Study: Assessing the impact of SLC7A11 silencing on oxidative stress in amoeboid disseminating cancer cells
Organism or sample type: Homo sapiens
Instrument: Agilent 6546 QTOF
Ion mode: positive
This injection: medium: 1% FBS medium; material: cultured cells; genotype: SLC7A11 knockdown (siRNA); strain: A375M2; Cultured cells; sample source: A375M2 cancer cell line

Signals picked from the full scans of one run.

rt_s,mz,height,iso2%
706,990.483,6.7e3,-
707,989.028,7.6e3,-
708,1073.540,7.9e3,-
711,443.184,9.0e3,-
711,180.928,7.9e3,-
713,1122.073,9.1e3,-
714,186.056,2.1e4,-
714,1050.177,2.0e4,-
714,1051.677,2.0e4,-
714,1201.624,1.9e4,-
714,1051.921,1.8e4,-
714,988.580,1.7e4,-
714,1201.551,1.6e4,-
714,988.518,1.3e4,-
714,1204.901,1.3e4,-
714,992.577,1.0e4,-
714,1066.606,1.0e4,-
714,1133.386,1.0e4,-
714,1124.314,1.0e4,-
714,1064.108,9.6e3,-
714,1123.588,9.4e3,-
714,1125.912,9.3e3,-
714,1134.851,9.1e3,-
714,988.877,8.5e3,-
714,1214.622,8.2e3,-
714,1061.303,8.2e3,-
714,992.513,8.1e3,-
715,1120.186,2.7e4,-
715,1120.253,2.6e4,-
715,1200.270,2.6e4,-
715,1050.426,2.6e4,-
715,1121.854,2.6e4,-
715,1121.655,2.4e4,-
715,1121.919,2.4e4,-
715,1120.521,2.3e4,-
715,1051.800,2.3e4,-
715,1123.251,2.3e4,-
715,1050.302,2.3e4,-
715,1200.344,2.2e4,-
715,1120.120,2.2e4,-
715,1200.198,2.2e4,-
715,1121.721,2.2e4,-
715,1200.413,2.1e4,-
715,1050.491,2.1e4,-
715,1051.738,2.0e4,-
715,1123.047,1.9e4,-
715,1201.770,1.9e4,-
715,1123.188,1.9e4,-
715,1292.444,1.9e4,-
715,1121.986,1.9e4,-
715,1292.518,1.8e4,-
715,1200.057,1.8e4,-
715,1203.341,1.8e4,-
715,1292.597,1.8e4,-
715,1051.864,1.8e4,-
715,1201.839,1.8e4,-
715,1053.047,1.8e4,-
715,1050.236,1.7e4,-
715,989.925,1.7e4,-
715,1050.613,1.7e4,-
715,1053.171,1.6e4,-
715,1053.237,1.6e4,-
715,1123.517,1.6e4,-
715,1122.053,1.6e4,-
715,989.870,1.6e4,-
715,1294.287,1.6e4,-
715,1051.987,1.5e4,-
715,1294.211,1.5e4,-
715,1053.108,1.5e4,-
715,1292.675,1.5e4,-
715,989.814,1.5e4,-
715,1294.136,1.5e4,-
715,1203.410,1.5e4,-
715,1120.140,1.4e4,-
715,1292.368,1.4e4,-
715,1203.120,1.4e4,-
715,1204.986,1.4e4,-
715,1124.714,1.4e4,-
715,989.757,1.4e4,-
715,1120.052,1.3e4,-
715,1294.372,1.3e4,-
715,1294.061,1.3e4,-
715,989.989,1.3e4,-
715,989.942,1.3e4,-
715,1203.267,1.2e4,-
715,990.043,1.2e4,-
715,1054.359,1.2e4,-
715,1203.696,1.2e4,-
715,1292.828,1.2e4,-
715,1124.850,1.2e4,-
715,1054.486,1.2e4,-
715,1204.833,1.1e4,-
715,1122.256,1.1e4,-
715,1065.298,1.1e4,-
715,1053.295,1.1e4,-
715,1200.296,1.1e4,-
715,1199.984,1.1e4,-
715,1204.915,1.1e4,-
715,1214.484,1.1e4,-
715,1295.754,1.1e4,-
715,1064.046,1.1e4,-
715,1122.192,1.0e4,-
715,1121.456,1.0e4,-
715,990.164,1.0e4,-
715,1119.989,1.0e4,-
715,1053.425,9.8e3,-
715,1202.270,9.8e3,-
715,1133.581,9.7e3,-
715,990.109,9.6e3,-
715,1062.604,9.6e3,-
715,991.277,9.4e3,-
715,1293.982,9.4e3,-
715,1214.269,9.2e3,-
715,1295.827,9.2e3,-
715,1136.311,9.1e3,-
715,1134.910,9.0e3,-
715,989.886,8.9e3,-
715,1062.669,8.9e3,-
715,1137.640,8.9e3,-
715,1122.784,8.7e3,-
715,1293.901,8.5e3,-
715,1136.044,8.2e3,-
715,1065.225,8.2e3,-
715,1133.517,8.1e3,-
715,1206.839,8.1e3,-
715,991.465,8.1e3,-
715,1065.483,8.0e3,-
715,1062.789,7.9e3,-
715,1295.904,7.8e3,-
716,1201.913,2.3e4,-
716,1201.697,1.9e4,-
716,1051.611,1.9e4,-
716,1050.551,1.9e4,-
716,988.696,1.6e4,-
716,988.633,1.4e4,-
716,988.813,1.4e4,-
716,1123.447,1.4e4,-
716,1124.581,1.4e4,-
716,1203.556,1.4e4,-
716,1122.980,1.3e4,-
716,1200.701,1.3e4,-
716,1201.862,1.2e4,-
716,1202.202,1.2e4,-
716,1124.782,1.2e4,-
716,1054.543,1.1e4,-
716,1052.046,1.1e4,-
716,1294.442,1.1e4,-
716,1202.979,1.1e4,-
716,1064.168,1.0e4,-
716,988.863,1.0e4,-
716,988.647,1.0e4,-
716,1201.481,1.0e4,-
716,1134.786,9.8e3,-
716,1122.010,9.7e3,-
716,992.337,9.6e3,-
716,1052.126,9.5e3,-
716,1206.550,9.2e3,-
716,1053.486,9.2e3,-
716,991.345,9.0e3,-
716,1204.615,8.8e3,-
716,1063.986,8.8e3,-
716,988.761,8.4e3,-
716,1214.409,8.2e3,-
716,1050.860,7.4e3,-
717,1120.593,1.7e4,-
717,1294.353,1.0e4,-
717,1050.511,9.8e3,-
717,1131.984,8.9e3,-
717,1050.103,8.2e3,-
717,1132.057,7.7e3,-
717,1215.982,7.7e3,-
717,1128.521,7.2e3,-
718,1123.065,9.6e3,-
718,1128.585,8.8e3,-
719,244.154,2.4e4,-
719,921.993,8.0e3,-
719,1210.704,7.6e3,-
720,1130.185,7.1e3,-
720,1053.047,7.1e3,-
721,214.925,9.1e3,-
722,566.839,6.4e3,-
723,1026.510,7.5e3,-
724,372.148,2.3e4,-
724,104.048,1.4e4,-
724,103.053,1.3e4,-
724,335.094,1.3e4,-
724,130.063,1.2e4,-
724,1027.688,6.0e3,-
727,881.659,6.7e3,-
728,881.590,8.1e3,-
728,954.873,6.8e3,-
728,969.640,5.4e3,-
730,955.052,7.2e3,-
732,868.132,1.0e4,-
733,331.205,1.7e4,-
733,936.451,9.3e3,-
733,934.604,9.0e3,-
733,972.124,7.2e3,-
734,328.328,2.7e4,-
734,936.675,9.4e3,-
